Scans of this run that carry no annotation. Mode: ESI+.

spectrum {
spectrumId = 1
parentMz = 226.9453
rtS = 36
98.062 = 55%
111.063 = 47%
123.091 = 58%
124.073 = 100%
133.029 = 53%
133.051 = 65%
136.079 = 60%
136.101 = 68%
148.074 = 53%
178.125 = 72%
}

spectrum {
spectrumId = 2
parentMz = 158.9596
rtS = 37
118.050 = 94%
146.080 = 100%
146.971 = 57%
}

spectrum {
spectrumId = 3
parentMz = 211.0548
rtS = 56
95.048 = 23%
102.128 = 26%
111.036 = 25%
118.064 = 69%
119.073 = 66%
121.029 = 23%
130.064 = 34%
131.051 = 24%
134.056 = 100%
151.065 = 30%
}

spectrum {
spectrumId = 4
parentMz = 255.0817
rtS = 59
95.035 = 35%
95.041 = 87%
95.048 = 100%
95.054 = 58%
99.001 = 73%
99.007 = 89%
99.014 = 45%
109.024 = 35%
109.058 = 35%
127.040 = 37%
}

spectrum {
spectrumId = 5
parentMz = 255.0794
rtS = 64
99.039 = 76%
111.043 = 75%
119.059 = 77%
119.066 = 75%
123.035 = 80%
123.042 = 93%
123.049 = 89%
155.024 = 79%
155.032 = 100%
155.040 = 68%
}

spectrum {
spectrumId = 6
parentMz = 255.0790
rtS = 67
97.020 = 80%
97.027 = 80%
99.007 = 98%
99.014 = 87%
107.044 = 82%
133.058 = 84%
133.066 = 87%
136.071 = 82%
147.041 = 100%
147.048 = 89%
}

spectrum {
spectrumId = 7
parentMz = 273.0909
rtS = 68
99.001 = 77%
99.007 = 89%
113.053 = 100%
119.046 = 67%
121.022 = 55%
137.021 = 69%
139.036 = 67%
147.041 = 64%
155.032 = 59%
165.050 = 82%
}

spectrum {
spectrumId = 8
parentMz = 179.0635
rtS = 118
97.077 = 49%
99.039 = 65%
99.045 = 57%
104.043 = 65%
109.024 = 65%
121.071 = 100%
122.051 = 53%
133.073 = 88%
133.095 = 65%
135.051 = 69%
}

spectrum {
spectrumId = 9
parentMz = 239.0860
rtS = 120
97.961 = 79%
97.967 = 90%
97.974 = 55%
103.048 = 57%
103.054 = 50%
109.024 = 52%
121.057 = 91%
121.064 = 100%
121.071 = 47%
135.036 = 49%
}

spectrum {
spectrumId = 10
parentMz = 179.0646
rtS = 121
107.051 = 100%
107.077 = 45%
122.051 = 55%
122.086 = 37%
123.042 = 47%
133.066 = 27%
}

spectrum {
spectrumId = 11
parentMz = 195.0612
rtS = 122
95.054 = 57%
95.085 = 73%
95.091 = 62%
107.044 = 97%
113.073 = 70%
115.047 = 68%
122.079 = 100%
123.063 = 65%
131.066 = 95%
148.051 = 89%
}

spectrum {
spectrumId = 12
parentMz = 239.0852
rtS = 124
97.961 = 37%
97.967 = 47%
97.974 = 38%
102.115 = 42%
102.121 = 91%
102.128 = 100%
102.134 = 62%
102.141 = 29%
111.043 = 27%
179.067 = 34%
}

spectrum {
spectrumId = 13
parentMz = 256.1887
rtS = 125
102.128 = 50%
107.051 = 45%
111.043 = 100%
119.066 = 47%
125.023 = 48%
139.036 = 51%
149.019 = 76%
153.015 = 47%
165.058 = 67%
167.030 = 65%
}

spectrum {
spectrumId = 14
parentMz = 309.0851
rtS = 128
102.128 = 23%
136.042 = 19%
143.041 = 21%
143.079 = 15%
159.115 = 16%
165.041 = 15%
171.051 = 21%
189.052 = 100%
211.052 = 16%
217.054 = 25%
}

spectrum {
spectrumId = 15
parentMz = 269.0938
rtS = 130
95.041 = 55%
102.121 = 69%
102.128 = 91%
102.134 = 66%
121.022 = 72%
121.029 = 100%
121.036 = 69%
139.058 = 63%
139.066 = 66%
163.073 = 68%
}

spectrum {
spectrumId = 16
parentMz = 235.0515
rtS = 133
102.115 = 27%
102.121 = 78%
102.128 = 100%
102.134 = 66%
146.964 = 29%
146.971 = 40%
146.979 = 27%
178.091 = 31%
178.099 = 46%
178.108 = 36%
}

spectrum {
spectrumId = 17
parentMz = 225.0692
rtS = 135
95.041 = 74%
95.048 = 100%
95.054 = 71%
95.085 = 42%
95.091 = 38%
97.058 = 43%
97.064 = 36%
111.036 = 53%
111.043 = 63%
111.050 = 39%
}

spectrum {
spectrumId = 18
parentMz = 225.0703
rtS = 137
95.041 = 51%
95.048 = 63%
95.054 = 62%
95.085 = 52%
97.027 = 61%
140.049 = 58%
141.042 = 75%
141.050 = 100%
141.058 = 80%
182.088 = 56%
}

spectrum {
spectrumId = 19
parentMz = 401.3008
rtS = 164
111.043 = 41%
122.079 = 34%
187.075 = 32%
202.965 = 46%
206.080 = 54%
237.069 = 72%
238.077 = 43%
275.020 = 36%
293.020 = 100%
311.031 = 54%
}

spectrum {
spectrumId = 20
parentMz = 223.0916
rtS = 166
103.048 = 84%
103.054 = 100%
107.044 = 76%
109.058 = 69%
115.047 = 75%
115.054 = 80%
119.080 = 72%
121.085 = 72%
121.092 = 72%
135.080 = 69%
}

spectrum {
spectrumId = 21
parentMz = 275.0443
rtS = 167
97.064 = 82%
100.931 = 80%
102.121 = 72%
131.051 = 82%
132.064 = 76%
137.088 = 78%
145.061 = 98%
145.068 = 84%
171.035 = 100%
202.061 = 74%
}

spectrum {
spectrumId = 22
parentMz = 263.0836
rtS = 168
97.961 = 100%
97.967 = 97%
105.069 = 76%
105.076 = 94%
117.045 = 62%
117.051 = 75%
117.058 = 67%
198.019 = 71%
213.086 = 62%
213.095 = 63%
}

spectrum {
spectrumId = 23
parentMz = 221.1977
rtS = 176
101.059 = 45%
101.065 = 40%
107.057 = 37%
109.024 = 57%
109.097 = 37%
110.061 = 52%
111.050 = 100%
128.944 = 35%
137.058 = 40%
162.077 = 45%
}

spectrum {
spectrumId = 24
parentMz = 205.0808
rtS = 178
95.079 = 63%
95.085 = 75%
111.036 = 82%
111.043 = 100%
111.050 = 65%
115.054 = 80%
135.073 = 94%
135.080 = 96%
145.061 = 82%
145.068 = 94%
}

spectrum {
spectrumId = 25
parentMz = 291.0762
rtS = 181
121.015 = 84%
127.026 = 74%
129.009 = 100%
129.016 = 76%
137.006 = 84%
147.048 = 84%
179.118 = 96%
223.017 = 78%
229.022 = 84%
229.032 = 86%
}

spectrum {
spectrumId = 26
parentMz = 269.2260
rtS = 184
95.048 = 70%
109.058 = 100%
121.099 = 65%
135.080 = 71%
145.068 = 71%
149.027 = 89%
149.089 = 97%
153.085 = 69%
165.050 = 96%
193.037 = 75%
}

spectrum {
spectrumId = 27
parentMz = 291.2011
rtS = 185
107.044 = 39%
137.066 = 41%
144.076 = 43%
145.106 = 41%
156.078 = 37%
160.070 = 53%
173.050 = 46%
175.045 = 58%
212.068 = 100%
229.090 = 53%
}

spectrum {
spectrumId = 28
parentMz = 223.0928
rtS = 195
105.062 = 98%
105.069 = 100%
105.076 = 58%
109.064 = 60%
109.071 = 58%
109.097 = 56%
111.043 = 83%
111.050 = 74%
132.086 = 76%
132.093 = 52%
}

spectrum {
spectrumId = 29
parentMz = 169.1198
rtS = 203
97.058 = 25%
105.069 = 100%
107.044 = 55%
107.084 = 57%
109.031 = 73%
115.006 = 31%
115.996 = 27%
117.058 = 28%
133.022 = 72%
135.007 = 31%
}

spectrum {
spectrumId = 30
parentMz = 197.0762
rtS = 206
109.051 = 55%
109.058 = 100%
109.064 = 91%
111.043 = 45%
113.066 = 55%
117.065 = 81%
117.072 = 85%
117.079 = 49%
119.046 = 45%
147.041 = 51%
}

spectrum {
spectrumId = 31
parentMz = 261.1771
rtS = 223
95.079 = 19%
95.085 = 21%
97.974 = 15%
107.077 = 15%
117.072 = 26%
133.088 = 14%
139.081 = 16%
144.076 = 100%
167.063 = 44%
168.074 = 24%
}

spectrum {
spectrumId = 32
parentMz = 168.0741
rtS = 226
95.041 = 65%
95.048 = 100%
95.054 = 70%
103.048 = 31%
109.058 = 30%
118.071 = 38%
122.065 = 42%
122.072 = 43%
123.077 = 32%
123.084 = 38%
}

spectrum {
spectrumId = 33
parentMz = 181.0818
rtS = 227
98.969 = 45%
98.976 = 78%
98.982 = 100%
98.988 = 83%
98.995 = 38%
103.054 = 26%
103.061 = 23%
105.062 = 32%
105.069 = 31%
141.042 = 23%
}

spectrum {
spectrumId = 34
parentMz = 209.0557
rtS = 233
105.043 = 44%
105.069 = 100%
109.064 = 46%
115.054 = 58%
117.065 = 74%
121.064 = 36%
147.072 = 46%
167.063 = 95%
168.074 = 67%
193.082 = 35%
}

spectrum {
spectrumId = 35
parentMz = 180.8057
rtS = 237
101.001 = 35%
105.043 = 60%
108.065 = 54%
109.064 = 69%
111.043 = 37%
117.072 = 96%
121.057 = 100%
135.080 = 60%
141.065 = 36%
155.080 = 40%
}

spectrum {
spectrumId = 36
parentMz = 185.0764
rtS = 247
95.041 = 63%
95.048 = 72%
109.064 = 60%
111.076 = 58%
129.052 = 72%
133.007 = 89%
133.014 = 100%
141.050 = 60%
141.058 = 72%
148.044 = 65%
}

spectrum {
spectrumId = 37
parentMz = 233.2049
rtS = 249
99.039 = 25%
105.069 = 63%
107.084 = 58%
109.064 = 56%
109.104 = 100%
123.077 = 29%
125.094 = 35%
127.055 = 24%
161.060 = 41%
161.092 = 27%
}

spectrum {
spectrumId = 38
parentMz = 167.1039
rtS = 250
95.041 = 47%
95.048 = 45%
97.064 = 54%
97.071 = 42%
104.056 = 64%
104.062 = 43%
105.062 = 65%
105.069 = 100%
105.075 = 81%
107.084 = 47%
}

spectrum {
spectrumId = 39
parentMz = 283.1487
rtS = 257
97.058 = 62%
97.064 = 70%
111.076 = 83%
139.073 = 76%
145.099 = 75%
147.079 = 65%
151.112 = 61%
161.092 = 100%
179.092 = 72%
189.052 = 66%
}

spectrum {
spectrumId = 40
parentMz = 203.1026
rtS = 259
105.062 = 33%
117.106 = 16%
128.066 = 25%
131.066 = 18%
133.014 = 17%
145.061 = 100%
153.062 = 16%
159.083 = 40%
160.086 = 67%
188.084 = 20%
}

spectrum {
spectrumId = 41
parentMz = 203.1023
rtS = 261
115.047 = 24%
117.072 = 27%
145.061 = 100%
155.056 = 17%
159.075 = 30%
160.086 = 35%
161.092 = 36%
163.040 = 18%
173.059 = 19%
188.084 = 18%
}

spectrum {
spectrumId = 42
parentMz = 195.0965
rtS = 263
97.064 = 58%
99.026 = 70%
105.062 = 61%
107.044 = 66%
107.051 = 70%
125.023 = 61%
125.051 = 72%
125.058 = 100%
125.065 = 65%
129.067 = 66%
}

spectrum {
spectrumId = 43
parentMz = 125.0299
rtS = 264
125.094 = 100%
}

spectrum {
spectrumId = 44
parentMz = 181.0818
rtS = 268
96.053 = 90%
96.060 = 81%
97.974 = 58%
103.016 = 75%
119.039 = 75%
119.046 = 100%
119.053 = 71%
121.064 = 61%
151.135 = 59%
151.143 = 59%
}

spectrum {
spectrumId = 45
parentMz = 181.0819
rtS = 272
102.121 = 100%
105.069 = 23%
109.031 = 28%
123.070 = 20%
124.044 = 23%
125.094 = 11%
132.035 = 22%
145.068 = 25%
}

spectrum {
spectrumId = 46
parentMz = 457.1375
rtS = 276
139.036 = 62%
183.075 = 39%
187.084 = 43%
193.046 = 44%
219.061 = 92%
221.077 = 94%
237.059 = 57%
411.650 = 85%
411.676 = 100%
411.753 = 64%
}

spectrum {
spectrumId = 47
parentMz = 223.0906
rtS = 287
99.039 = 36%
105.062 = 35%
105.069 = 38%
111.030 = 30%
111.036 = 76%
111.043 = 100%
111.050 = 81%
111.056 = 39%
167.063 = 28%
167.071 = 34%
}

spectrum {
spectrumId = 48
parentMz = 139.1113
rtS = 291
125.094 = 100%
}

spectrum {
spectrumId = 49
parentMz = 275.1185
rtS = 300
105.069 = 72%
109.064 = 74%
111.036 = 75%
117.072 = 75%
121.043 = 72%
125.051 = 65%
163.016 = 82%
165.041 = 100%
187.032 = 75%
233.028 = 74%
}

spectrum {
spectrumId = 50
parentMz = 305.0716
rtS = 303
101.053 = 69%
105.069 = 100%
106.067 = 61%
121.092 = 94%
139.043 = 100%
167.079 = 59%
176.999 = 80%
190.093 = 63%
203.092 = 57%
278.040 = 57%
}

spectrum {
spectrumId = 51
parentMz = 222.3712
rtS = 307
105.069 = 100%
107.051 = 81%
113.966 = 70%
119.080 = 94%
131.088 = 66%
136.086 = 98%
138.086 = 58%
165.050 = 66%
189.096 = 70%
191.048 = 64%
}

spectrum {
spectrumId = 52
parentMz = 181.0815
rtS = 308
103.132 = 85%
105.062 = 74%
109.058 = 77%
110.055 = 77%
111.096 = 100%
113.100 = 90%
123.035 = 69%
125.079 = 82%
126.954 = 69%
141.058 = 82%
}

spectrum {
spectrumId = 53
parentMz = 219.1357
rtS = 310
95.072 = 80%
105.056 = 64%
105.062 = 87%
105.069 = 100%
107.084 = 83%
107.090 = 67%
117.065 = 86%
117.072 = 99%
117.079 = 82%
130.064 = 63%
}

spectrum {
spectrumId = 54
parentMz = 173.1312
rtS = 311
105.069 = 49%
109.064 = 42%
115.067 = 100%
116.030 = 67%
121.064 = 49%
131.080 = 44%
144.083 = 33%
}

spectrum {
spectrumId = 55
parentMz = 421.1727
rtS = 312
95.079 = 77%
95.085 = 88%
95.091 = 68%
107.090 = 60%
173.092 = 57%
187.136 = 100%
223.159 = 62%
411.650 = 85%
411.676 = 89%
411.753 = 61%
}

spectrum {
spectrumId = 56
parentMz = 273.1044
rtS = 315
110.068 = 39%
111.076 = 100%
121.085 = 41%
125.079 = 34%
136.086 = 40%
141.050 = 47%
147.079 = 70%
153.085 = 50%
162.093 = 36%
181.078 = 50%
}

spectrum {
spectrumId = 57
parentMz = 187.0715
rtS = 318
95.060 = 45%
95.066 = 48%
106.041 = 56%
108.085 = 35%
109.097 = 42%
115.047 = 100%
126.990 = 45%
128.051 = 52%
139.006 = 44%
159.083 = 56%
}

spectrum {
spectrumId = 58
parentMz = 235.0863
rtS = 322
99.001 = 40%
102.121 = 100%
103.054 = 62%
105.062 = 79%
109.038 = 34%
110.081 = 41%
119.087 = 64%
128.066 = 70%
135.073 = 34%
144.083 = 60%
}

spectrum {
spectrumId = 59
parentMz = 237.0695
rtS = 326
95.048 = 21%
95.079 = 21%
102.128 = 33%
105.069 = 32%
107.084 = 30%
111.043 = 100%
117.072 = 52%
119.080 = 31%
123.035 = 26%
160.094 = 27%
}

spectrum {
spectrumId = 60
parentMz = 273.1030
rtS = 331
99.039 = 74%
99.045 = 83%
107.070 = 74%
107.077 = 92%
109.097 = 72%
127.033 = 97%
127.040 = 100%
131.080 = 75%
181.087 = 98%
181.095 = 78%
}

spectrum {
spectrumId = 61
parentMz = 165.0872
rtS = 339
95.041 = 31%
95.048 = 60%
95.054 = 46%
102.089 = 37%
109.064 = 100%
109.097 = 89%
120.045 = 51%
121.064 = 91%
}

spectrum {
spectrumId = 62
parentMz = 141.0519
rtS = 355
125.094 = 100%
136.962 = 58%
}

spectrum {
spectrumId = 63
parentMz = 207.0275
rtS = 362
95.041 = 69%
95.048 = 72%
107.084 = 84%
109.071 = 84%
110.075 = 100%
123.035 = 69%
129.067 = 91%
132.100 = 75%
160.086 = 91%
190.996 = 75%
}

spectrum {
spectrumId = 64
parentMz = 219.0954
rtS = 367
105.056 = 45%
105.062 = 76%
105.069 = 66%
115.061 = 59%
115.067 = 62%
117.058 = 67%
117.065 = 100%
117.072 = 82%
141.057 = 54%
141.065 = 59%
}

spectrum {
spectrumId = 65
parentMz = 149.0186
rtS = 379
95.581 = 56%
95.587 = 56%
105.062 = 89%
105.069 = 100%
105.075 = 61%
}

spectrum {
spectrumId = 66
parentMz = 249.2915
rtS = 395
105.069 = 45%
109.064 = 41%
111.076 = 35%
117.072 = 33%
135.080 = 35%
137.058 = 100%
151.041 = 23%
160.078 = 32%
171.035 = 51%
189.052 = 25%
}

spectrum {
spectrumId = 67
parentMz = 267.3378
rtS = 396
109.104 = 22%
133.073 = 21%
137.058 = 100%
144.083 = 31%
147.079 = 43%
149.050 = 23%
153.070 = 31%
159.043 = 23%
168.074 = 26%
181.078 = 24%
}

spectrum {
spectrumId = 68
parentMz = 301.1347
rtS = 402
123.049 = 29%
125.058 = 40%
135.073 = 39%
141.065 = 58%
157.063 = 100%
169.063 = 48%
175.036 = 49%
175.061 = 36%
185.057 = 74%
215.065 = 62%
}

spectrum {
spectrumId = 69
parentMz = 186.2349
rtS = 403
97.064 = 49%
97.071 = 84%
97.077 = 65%
102.109 = 49%
102.134 = 100%
107.084 = 100%
109.104 = 95%
136.057 = 76%
167.071 = 97%
170.072 = 59%
}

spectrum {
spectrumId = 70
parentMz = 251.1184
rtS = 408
95.041 = 59%
107.044 = 100%
109.058 = 97%
111.076 = 70%
115.054 = 63%
119.080 = 61%
135.044 = 80%
137.051 = 80%
141.057 = 88%
167.071 = 58%
}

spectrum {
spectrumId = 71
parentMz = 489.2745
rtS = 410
109.097 = 51%
109.104 = 47%
124.101 = 41%
161.092 = 63%
161.100 = 52%
187.066 = 59%
187.075 = 54%
409.270 = 43%
411.650 = 100%
411.676 = 63%
}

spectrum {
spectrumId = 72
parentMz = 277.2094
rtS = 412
105.062 = 56%
107.077 = 75%
107.084 = 100%
107.090 = 77%
119.073 = 46%
119.080 = 75%
119.087 = 59%
149.019 = 53%
149.027 = 76%
149.034 = 47%
}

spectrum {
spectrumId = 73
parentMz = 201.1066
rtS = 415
105.069 = 13%
109.031 = 17%
115.047 = 17%
117.065 = 34%
128.059 = 29%
129.060 = 14%
141.065 = 57%
142.078 = 100%
143.086 = 17%
159.075 = 15%
}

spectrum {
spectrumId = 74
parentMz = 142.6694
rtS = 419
125.094 = 28%
125.108 = 55%
132.057 = 79%
132.064 = 100%
132.071 = 52%
}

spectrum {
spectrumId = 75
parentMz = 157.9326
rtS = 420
105.062 = 68%
115.047 = 56%
128.030 = 54%
141.050 = 83%
142.070 = 100%
145.053 = 39%
155.056 = 44%
}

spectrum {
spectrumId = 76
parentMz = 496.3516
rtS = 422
144.098 = 38%
163.146 = 49%
209.109 = 55%
211.107 = 36%
225.118 = 44%
231.093 = 39%
235.117 = 100%
411.650 = 79%
411.676 = 73%
411.753 = 36%
}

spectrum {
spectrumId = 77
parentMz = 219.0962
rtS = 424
95.041 = 27%
128.059 = 100%
129.060 = 40%
130.086 = 35%
143.056 = 37%
145.061 = 63%
145.091 = 39%
148.044 = 28%
159.075 = 37%
171.068 = 27%
}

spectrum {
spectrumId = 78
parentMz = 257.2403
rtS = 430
105.069 = 100%
111.050 = 47%
113.073 = 35%
114.986 = 33%
117.065 = 84%
132.100 = 35%
135.080 = 36%
142.078 = 34%
148.113 = 76%
175.095 = 40%
}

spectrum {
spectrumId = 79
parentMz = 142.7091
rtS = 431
103.048 = 32%
115.061 = 39%
116.057 = 28%
128.059 = 100%
141.065 = 38%
}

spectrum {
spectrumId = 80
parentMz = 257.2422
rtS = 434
99.001 = 75%
99.007 = 100%
99.014 = 56%
105.069 = 62%
132.078 = 62%
147.033 = 73%
147.041 = 94%
147.048 = 56%
148.105 = 56%
150.122 = 65%
}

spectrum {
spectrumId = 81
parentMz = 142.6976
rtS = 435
105.062 = 38%
105.069 = 81%
105.075 = 69%
141.050 = 50%
141.057 = 100%
141.065 = 81%
}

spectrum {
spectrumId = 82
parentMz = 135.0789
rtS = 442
109.456 = 67%
125.108 = 67%
125.150 = 100%
}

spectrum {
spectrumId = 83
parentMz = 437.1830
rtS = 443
119.087 = 63%
135.073 = 55%
165.049 = 54%
173.092 = 66%
183.092 = 65%
187.075 = 52%
329.163 = 45%
411.650 = 97%
411.676 = 100%
411.753 = 69%
}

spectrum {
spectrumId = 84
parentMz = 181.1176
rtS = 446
99.064 = 34%
99.070 = 63%
99.077 = 55%
102.128 = 100%
105.062 = 37%
108.072 = 48%
111.043 = 54%
115.047 = 45%
127.047 = 52%
152.097 = 40%
}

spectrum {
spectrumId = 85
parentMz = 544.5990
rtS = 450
107.051 = 100%
239.176 = 90%
374.208 = 68%
390.224 = 74%
411.650 = 64%
411.676 = 81%
411.753 = 58%
469.252 = 83%
497.256 = 71%
498.276 = 68%
}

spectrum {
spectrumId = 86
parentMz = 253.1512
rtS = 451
107.084 = 80%
111.063 = 53%
115.054 = 73%
125.058 = 100%
131.080 = 69%
135.080 = 67%
141.050 = 63%
171.034 = 75%
189.052 = 61%
190.058 = 72%
}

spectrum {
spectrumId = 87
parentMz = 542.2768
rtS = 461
95.085 = 66%
95.091 = 65%
95.097 = 47%
107.044 = 80%
107.051 = 100%
107.057 = 84%
411.650 = 91%
411.676 = 96%
411.753 = 67%
542.275 = 53%
}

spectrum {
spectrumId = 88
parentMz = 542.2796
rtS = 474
107.051 = 100%
137.058 = 50%
171.076 = 46%
227.171 = 69%
239.166 = 84%
241.144 = 90%
253.165 = 47%
391.203 = 56%
411.676 = 58%
469.252 = 50%
}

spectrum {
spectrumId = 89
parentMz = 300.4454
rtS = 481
95.079 = 95%
95.085 = 100%
95.091 = 50%
107.084 = 51%
107.090 = 54%
108.085 = 45%
155.080 = 45%
173.117 = 58%
185.126 = 73%
185.134 = 62%
}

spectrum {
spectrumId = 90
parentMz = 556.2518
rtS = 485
95.085 = 95%
107.044 = 100%
107.051 = 81%
107.077 = 92%
107.084 = 99%
109.097 = 70%
147.110 = 77%
295.176 = 72%
295.187 = 71%
411.676 = 88%
}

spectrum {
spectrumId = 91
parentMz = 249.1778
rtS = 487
95.079 = 79%
95.085 = 69%
119.039 = 54%
119.046 = 100%
119.052 = 86%
121.084 = 53%
145.099 = 69%
171.026 = 54%
171.034 = 72%
171.043 = 62%
}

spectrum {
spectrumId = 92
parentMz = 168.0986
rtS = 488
95.072 = 28%
95.079 = 50%
95.085 = 36%
101.046 = 36%
101.052 = 92%
101.059 = 100%
101.065 = 53%
}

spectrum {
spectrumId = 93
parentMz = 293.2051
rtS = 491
95.079 = 46%
95.085 = 63%
95.091 = 41%
105.069 = 42%
107.051 = 37%
109.097 = 100%
123.113 = 38%
138.057 = 43%
233.145 = 38%
293.205 = 63%
}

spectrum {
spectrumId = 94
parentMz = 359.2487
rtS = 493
96.078 = 61%
96.084 = 81%
107.084 = 55%
107.090 = 59%
113.100 = 100%
113.107 = 88%
120.080 = 52%
122.086 = 56%
122.093 = 64%
299.062 = 60%
}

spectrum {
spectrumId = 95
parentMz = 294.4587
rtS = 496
95.079 = 62%
95.085 = 100%
95.091 = 78%
119.073 = 53%
119.080 = 70%
119.087 = 53%
131.073 = 44%
131.080 = 65%
131.088 = 54%
133.102 = 48%
}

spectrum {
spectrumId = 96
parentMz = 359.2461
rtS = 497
107.077 = 78%
107.084 = 94%
107.090 = 67%
109.091 = 69%
109.097 = 85%
109.104 = 60%
133.095 = 63%
133.102 = 100%
133.110 = 75%
173.126 = 70%
}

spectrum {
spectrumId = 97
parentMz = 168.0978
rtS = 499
105.062 = 62%
106.054 = 26%
107.097 = 100%
120.059 = 79%
}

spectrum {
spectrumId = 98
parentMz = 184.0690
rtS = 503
98.925 = 43%
98.931 = 73%
98.938 = 59%
102.121 = 76%
109.097 = 32%
113.966 = 57%
123.028 = 76%
128.059 = 100%
}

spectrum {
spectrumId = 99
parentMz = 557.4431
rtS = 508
107.044 = 95%
107.051 = 100%
107.057 = 50%
123.113 = 68%
123.120 = 53%
171.109 = 57%
171.118 = 51%
285.170 = 63%
285.180 = 76%
285.191 = 49%
}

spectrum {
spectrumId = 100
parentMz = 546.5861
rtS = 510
107.044 = 100%
147.110 = 33%
171.109 = 26%
173.126 = 28%
175.145 = 23%
213.151 = 28%
227.171 = 44%
293.205 = 29%
295.231 = 34%
511.260 = 24%
}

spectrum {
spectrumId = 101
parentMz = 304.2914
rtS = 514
109.064 = 63%
109.071 = 55%
111.036 = 68%
111.043 = 75%
142.070 = 56%
211.134 = 52%
211.144 = 48%
212.225 = 65%
212.234 = 100%
212.243 = 86%
}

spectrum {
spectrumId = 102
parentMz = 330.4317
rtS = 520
95.079 = 55%
95.085 = 68%
95.091 = 55%
95.097 = 31%
107.084 = 27%
109.104 = 58%
121.098 = 51%
254.277 = 45%
264.247 = 30%
282.271 = 100%
}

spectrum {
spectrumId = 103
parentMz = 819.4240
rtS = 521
279.238 = 31%
323.233 = 31%
330.282 = 36%
343.218 = 32%
355.060 = 33%
411.676 = 100%
411.753 = 53%
649.833 = 35%
649.866 = 53%
649.963 = 35%
}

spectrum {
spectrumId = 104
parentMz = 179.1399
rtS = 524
105.069 = 100%
109.024 = 36%
131.044 = 34%
155.880 = 20%
155.895 = 26%
}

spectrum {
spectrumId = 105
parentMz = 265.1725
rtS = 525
133.066 = 49%
147.071 = 84%
147.079 = 100%
147.087 = 55%
149.050 = 51%
149.057 = 57%
159.123 = 46%
181.087 = 73%
181.095 = 85%
181.104 = 58%
}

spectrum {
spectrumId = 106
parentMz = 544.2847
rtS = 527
107.051 = 90%
119.087 = 100%
133.102 = 71%
173.134 = 76%
179.135 = 71%
235.127 = 57%
279.195 = 73%
281.215 = 59%
319.204 = 62%
411.676 = 75%
}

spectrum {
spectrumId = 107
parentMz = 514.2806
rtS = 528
107.044 = 68%
107.051 = 98%
107.057 = 79%
160.062 = 73%
160.070 = 97%
160.078 = 72%
265.188 = 73%
279.206 = 66%
411.676 = 91%
514.280 = 100%
}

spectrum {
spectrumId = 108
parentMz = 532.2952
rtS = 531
107.038 = 75%
107.044 = 100%
107.051 = 77%
133.095 = 69%
133.102 = 50%
241.144 = 84%
241.154 = 89%
241.164 = 54%
269.216 = 49%
269.226 = 51%
}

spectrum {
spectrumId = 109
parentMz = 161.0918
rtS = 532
100.065 = 60%
100.072 = 100%
100.078 = 77%
105.010 = 35%
105.017 = 65%
105.023 = 52%
126.969 = 58%
126.976 = 60%
131.037 = 38%
131.044 = 45%
}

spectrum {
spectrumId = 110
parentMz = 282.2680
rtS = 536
98.976 = 73%
98.982 = 53%
109.097 = 49%
109.104 = 94%
109.111 = 80%
171.026 = 77%
171.034 = 100%
171.043 = 63%
189.052 = 66%
189.061 = 75%
}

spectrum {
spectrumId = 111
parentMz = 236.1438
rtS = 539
95.066 = 48%
95.072 = 56%
95.079 = 41%
105.069 = 59%
119.080 = 56%
128.066 = 49%
131.088 = 39%
142.070 = 100%
143.071 = 64%
144.091 = 65%
}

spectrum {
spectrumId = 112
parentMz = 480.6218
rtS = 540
102.057 = 18%
107.044 = 100%
121.098 = 17%
123.120 = 31%
149.057 = 20%
157.103 = 23%
176.122 = 29%
211.116 = 20%
229.195 = 27%
411.676 = 26%
}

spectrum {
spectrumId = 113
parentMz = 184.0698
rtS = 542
98.963 = 58%
98.969 = 56%
102.121 = 94%
106.061 = 47%
116.969 = 56%
139.036 = 72%
141.050 = 100%
155.895 = 33%
}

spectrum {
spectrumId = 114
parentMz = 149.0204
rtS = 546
111.023 = 100%
}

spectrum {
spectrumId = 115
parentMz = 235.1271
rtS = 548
117.072 = 50%
119.073 = 49%
119.080 = 68%
141.065 = 63%
141.073 = 59%
142.070 = 83%
142.078 = 100%
142.085 = 70%
159.067 = 71%
159.075 = 65%
}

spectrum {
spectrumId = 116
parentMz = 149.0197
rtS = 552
106.952 = 100%
}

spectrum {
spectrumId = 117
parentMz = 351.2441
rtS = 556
107.090 = 58%
109.064 = 27%
135.073 = 66%
135.110 = 27%
149.096 = 25%
149.127 = 46%
157.103 = 26%
165.082 = 100%
179.135 = 31%
181.155 = 31%
}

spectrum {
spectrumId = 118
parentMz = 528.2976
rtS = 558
107.044 = 81%
119.080 = 100%
133.095 = 83%
147.110 = 59%
227.171 = 61%
229.195 = 92%
253.144 = 70%
254.105 = 72%
255.169 = 89%
482.287 = 60%
}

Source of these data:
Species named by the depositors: Fungi
MS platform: micrOTOF
Preparation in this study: Crude extracts of fungal pure cultures analysed by UPLC-HR-ESI-MS/MS on a micrOTOF instrument.
Method: UPLC-HR-ESI-MS/MS micrOTOF
Material: crude extract of pure culture
Setting: root endosphere of plants, Europe
Data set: Metabolomics-based chemotaxonomy of root endophytic fungi - UPLC-HR-ESI-MS/MS dataset
